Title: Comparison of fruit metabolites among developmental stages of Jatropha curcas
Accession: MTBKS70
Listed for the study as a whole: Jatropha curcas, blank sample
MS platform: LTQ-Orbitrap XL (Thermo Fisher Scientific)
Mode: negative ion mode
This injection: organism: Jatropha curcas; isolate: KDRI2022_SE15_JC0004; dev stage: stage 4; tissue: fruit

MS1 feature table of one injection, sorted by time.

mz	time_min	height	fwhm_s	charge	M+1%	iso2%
418.113	16.35	1.2e5	12	-	-	-
868.319	16.35	1.2e5	7	-	-	-
879.239	16.35	1.1e5	7	-	-	-
722.183	16.35	7.6e4	17	2	127	-
627.155	16.38	2.2e5	10	1	32	-
613.176	16.38	1.3e5	7	-	-	-
962.284	16.38	1.2e5	7	-	-	-
371.097	16.41	1.5e5	10	-	-	-
331.066	16.41	1.2e5	12	-	-	-
519.053	16.41	1.0e5	7	-	-	-
541.176	16.41	8.4e4	19	-	-	-
593.171	16.41	7.8e4	7	-	-	-
405.103	16.44	2.5e5	9	-	-	-
359.097	16.44	2.4e5	9	-	-	-
409.149	16.44	1.3e5	10	-	-	-
394.171	16.44	9.5e4	7	-	-	-
594.138	16.47	8.3e4	9	-	-	-
559.238	16.50	4.3e5	9	1	32	-
957.082	16.50	1.2e5	33	-	-	-
625.233	16.50	1.0e5	9	-	-	-
501.130	16.53	3.6e5	7	1	18	-
497.129	16.53	2.3e5	9	-	-	-
451.123	16.53	1.2e5	9	-	-	-
649.364	16.53	9.8e4	11	-	-	-
507.134	16.56	9.9e4	7	-	-	-
675.191	16.56	7.6e4	7	-	-	-
602.207	16.59	1.7e5	10	-	-	-
801.067	16.59	7.8e4	32	-	-	-
296.077	16.59	7.7e4	9	-	-	-
426.014	16.61	6.6e5	11	1	19	67
160.040	16.61	4.8e5	9	-	-	-
162.056	16.61	2.3e5	9	-	-	-
386.108	16.61	1.7e5	9	-	-	-
1036.370	16.61	1.5e5	11	1	50	-
405.139	16.61	1.3e5	7	-	-	-
242.022	16.61	1.1e5	11	-	-	-
1307.735	16.61	9.6e4	7	-	-	-
784.148	16.61	8.3e4	18	-	-	-
411.126	16.64	1.9e5	9	-	-	-
482.022	16.64	1.1e5	14	2	82	-
1011.253	16.67	3.6e5	11	1	44	-
361.077	16.67	2.4e5	9	-	-	-
413.165	16.67	1.7e5	12	1	24	-
191.056	16.70	6.3e5	11	-	-	-
179.035	16.70	4.9e5	9	-	-	-
707.181	16.70	3.4e5	7	1	29	-
491.027	16.70	2.5e5	14	2	52	-
266.066	16.70	1.2e5	9	-	-	-
722.183	16.73	1.7e5	7	2	79	-
187.061	16.76	2.9e5	12	-	-	-
659.180	16.76	2.2e5	11	1	28	-
189.076	16.76	1.4e5	9	-	-	-
459.208	16.79	6.1e5	7	1	17	-
659.680	16.79	8.3e4	11	2	74	-
577.793	16.79	8.1e4	25	-	-	-
601.155	16.82	1.8e5	12	2	68	-
1203.316	16.82	1.3e5	14	1	59	-
596.139	16.82	1.3e5	9	2	54	-
468.161	16.82	1.3e5	7	-	-	-
375.108	16.82	1.2e5	7	-	-	-
593.171	16.82	1.1e5	12	-	-	-
526.155	16.82	7.5e4	9	-	-	-
673.160	16.85	3.7e5	7	1	34	-
407.155	16.85	3.0e5	11	1	25	-
741.186	16.85	1.7e5	9	1	45	-
627.155	16.85	1.5e5	12	-	-	-
227.056	16.85	1.5e5	9	-	-	-
272.077	16.85	1.1e5	9	-	-	-
497.129	16.85	1.0e5	23	-	-	-
576.164	16.85	7.8e4	9	-	-	-
501.266	16.85	7.7e4	11	-	-	-
522.182	16.85	7.4e4	7	-	-	-
799.061	16.88	5.9e5	109	1	42	-
393.139	16.88	3.2e5	11	-	-	-
885.243	16.88	1.9e5	9	-	-	-
345.118	16.88	1.3e5	9	-	-	-
145.050	16.88	1.1e5	9	-	-	-
199.072	16.88	7.6e4	56	-	-	-
329.087	16.91	5.6e5	9	1	17	-
375.092	16.91	2.1e5	9	-	-	-
401.022	16.91	1.0e5	28	-	-	-
483.077	16.94	5.1e5	12	1	23	-
373.113	16.94	3.1e5	7	1	13	-
416.155	16.94	1.9e5	7	-	-	-
419.118	16.94	1.9e5	7	-	-	-
519.053	16.94	8.1e4	7	-	-	-
678.195	16.94	7.5e4	9	-	-	-
725.191	16.97	4.5e5	9	1	41	-
208.063	16.97	1.4e5	155	-	-	-
365.051	16.97	7.9e4	9	-	-	-
891.243	17.00	2.1e5	11	2	88	-
279.027	17.00	1.0e5	9	-	-	-
1042.794	17.00	9.1e4	7	2	85	-
761.165	17.00	8.5e4	9	-	-	-
592.159	17.03	4.9e5	11	1	31	-
289.056	17.03	4.8e5	9	-	-	-
1303.369	17.03	3.7e5	9	1	65	26
723.191	17.03	3.4e5	9	-	-	-
323.134	17.03	2.6e5	9	-	-	-
463.019	17.03	1.9e5	9	-	-	-
487.108	17.03	1.3e5	9	-	-	-
792.299	17.03	1.2e5	9	1	29	-
409.149	17.03	1.1e5	7	-	-	-
739.186	17.03	1.1e5	7	-	-	-
465.016	17.03	9.5e4	9	-	-	-
674.685	17.03	8.9e4	7	-	-	-
479.168	17.03	8.3e4	11	-	-	-
389.120	17.06	5.5e5	7	1	14	-
795.212	17.06	4.8e5	11	2	94	-
343.115	17.06	9.9e4	7	-	-	-
449.202	17.09	1.7e5	12	-	-	-
547.185	17.09	1.5e5	9	-	-	-
721.175	17.09	1.5e5	11	-	-	-
1298.762	17.09	7.3e4	7	-	-	-
600.146	17.12	4.5e5	9	2	45	-
341.087	17.12	3.1e5	14	1	20	-
577.144	17.12	1.8e5	9	2	57	-
378.140	17.12	1.5e5	7	-	-	-
333.191	17.12	1.0e5	9	-	-	-
418.045	17.12	9.8e4	9	-	-	-
1028.402	17.12	9.6e4	9	1	49	-
420.042	17.12	7.8e4	11	-	-	-
639.212	17.12	7.8e4	7	-	-	-
946.252	17.12	7.3e4	12	-	-	-
744.264	17.14	7.0e5	9	1	45	-
431.131	17.14	3.5e5	7	-	-	-
615.123	17.14	3.4e5	9	-	-	-
402.166	17.14	2.5e5	9	-	-	-
458.150	17.14	2.5e5	7	-	-	-
373.113	17.14	2.3e5	9	-	-	-
617.120	17.14	2.2e5	7	-	-	-
251.113	17.14	1.9e5	9	-	-	-
433.128	17.14	1.3e5	5	-	-	-
792.320	17.14	1.2e5	5	-	-	-
589.248	17.14	1.1e5	12	-	-	-
679.189	17.14	9.5e4	7	-	-	-
293.124	17.14	8.7e4	7	-	-	-
867.232	17.14	7.7e4	28	2	98	-
633.071	17.17	3.8e5	9	1	34	-
671.324	17.17	1.8e5	9	-	-	-
552.191	17.20	4.5e5	9	1	24	-
611.261	17.20	3.4e5	7	-	-	-
769.202	17.20	3.0e5	9	1	37	-
1033.408	17.20	2.8e5	11	1	56	-
571.238	17.20	2.8e5	9	-	-	-
423.051	17.20	2.6e5	9	-	-	-
817.477	17.20	2.0e5	9	1	43	-
379.114	17.20	1.7e5	9	-	-	-
1303.767	17.20	1.6e5	9	1	85	-
425.048	17.20	1.6e5	9	-	-	-
239.059	17.20	1.6e5	7	-	-	-
445.127	17.20	1.5e5	7	-	-	-
365.050	17.20	1.5e5	11	-	-	-
383.145	17.20	1.1e5	7	-	-	-
271.069	17.20	9.7e4	9	-	-	-
304.112	17.23	2.4e5	335	-	-	-
287.043	17.23	1.0e5	12	-	-	-
299.077	17.23	1.0e5	9	-	-	-
246.098	17.23	7.2e4	7	-	-	-
801.270	17.26	2.2e5	7	-	-	-
474.244	17.26	2.0e5	9	-	-	-
691.207	17.26	1.8e5	7	-	-	-
752.217	17.26	9.0e4	9	-	-	-
199.074	17.26	8.0e4	32	-	-	-
946.289	17.29	4.4e5	7	1	46	-
633.157	17.29	2.8e5	7	1	32	-
650.173	17.29	2.4e5	9	2	97	-
659.181	17.29	2.4e5	11	1	25	-
817.150	17.29	2.2e5	9	1	31	51
885.243	17.29	1.1e5	18	-	-	-
673.175	17.32	6.3e5	7	2	61	-
337.092	17.32	2.9e5	9	2	36	-
371.097	17.32	2.9e5	9	-	-	-
519.053	17.32	2.7e5	9	-	-	-
832.185	17.32	1.8e5	9	-	-	-
419.118	17.32	1.3e5	12	-	-	-
619.128	17.32	1.2e5	12	-	-	-
493.155	17.32	1.1e5	9	-	-	-
546.072	17.32	1.1e5	9	-	-	-
703.046	17.32	9.4e4	7	-	-	-
578.151	17.32	8.7e4	12	2	61	-
158.082	17.35	1.9e5	9	-	-	-
1157.311	17.35	9.4e4	16	1	59	-
475.144	17.38	5.8e5	9	1	25	-
586.051	17.38	5.5e5	9	2	68	-
285.061	17.38	3.0e5	9	-	-	-
541.053	17.38	3.0e5	7	2	44	-
468.168	17.38	1.3e5	7	-	-	-
202.072	17.38	1.3e5	9	-	-	-
721.175	17.38	1.2e5	9	-	-	-
1127.104	17.38	8.6e4	9	1	59	-
793.186	17.38	8.3e4	7	2	85	-
375.129	17.38	8.2e4	7	-	-	-
741.186	17.41	2.8e5	12	1	33	-
1313.121	17.41	1.2e5	16	1	47	-
649.154	17.44	6.8e5	11	2	73	-
554.132	17.44	5.8e5	9	1	22	-
493.043	17.44	5.6e5	11	2	60	-
613.110	17.44	4.5e5	11	1	27	37
797.102	17.44	4.4e5	9	1	37	59
